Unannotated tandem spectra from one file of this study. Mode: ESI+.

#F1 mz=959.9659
959.9645; 100 | 886.1102; 3.

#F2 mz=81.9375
40.9869; 100 | 80.0491; 64 | 79.0558; 44 | 79.9411; 44.

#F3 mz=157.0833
138.9502; 100 | 120.9526; 74 | 52.9470; 60 | 55.9341; 59 | 51.9405; 58 | 56.9405; 36 | 72.9855; 23 | 83.9277; 17 | 96.9455; 8 | 52.9680; 7.

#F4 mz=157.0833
83.9297; 100 | 120.9532; 63 | 52.9484; 56 | 138.9615; 56 | 56.9430; 54 | 138.9414; 47 | 96.9356; 42 | 112.9217; 32 | 71.9310; 28 | 84.9371; 27.

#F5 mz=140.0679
54.9473; 100 | 96.0787; 73 | 95.9735; 49 | 140.0682; 30 | 83.9376; 21 | 56.0589; 20 | 81.0545; 20 | 83.9289; 17 | 51.9389; 16 | 74.0979; 15.

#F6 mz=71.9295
42.0347; 100 | 44.0497; 63 | 55.9340; 31 | 71.9283; 23 | 57.0572; 22 | 56.0487; 21 | 55.0538; 14 | 70.0633; 3 | 40.0525; 2.

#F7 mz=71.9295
56.0500; 100 | 44.0510; 71 | 71.9292; 69 | 42.0344; 32 | 55.9350; 21 | 70.0648; 19 | 55.9574; 15 | 55.0563; 13 | 56.9648; 10 | 57.0566; 9.

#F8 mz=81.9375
55.0539; 100 | 67.0416; 88 | 68.9534; 76 | 55.9340; 17.

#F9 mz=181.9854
122.9500; 100 | 140.9589; 47 | 120.9515; 21 | 111.0428; 8 | 131.9043; 7 | 123.8937; 5 | 95.9722; 4 | 163.9642; 4 | 81.0716; 3 | 122.9911; 3.

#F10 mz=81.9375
55.0546; 100 | 79.0526; 16.

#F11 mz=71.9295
71.9292; 100 | 44.0499; 55 | 42.0345; 47 | 55.9346; 31 | 56.0492; 27 | 57.0585; 11 | 70.0645; 10 | 55.0539; 8 | 55.9563; 5 | 40.2443; 3.

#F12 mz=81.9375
41.0389; 100 | 40.9869; 56 | 54.0361; 18.

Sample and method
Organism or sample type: Homo sapiens
Acquired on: 6545 Q-TOF LC/MS
Data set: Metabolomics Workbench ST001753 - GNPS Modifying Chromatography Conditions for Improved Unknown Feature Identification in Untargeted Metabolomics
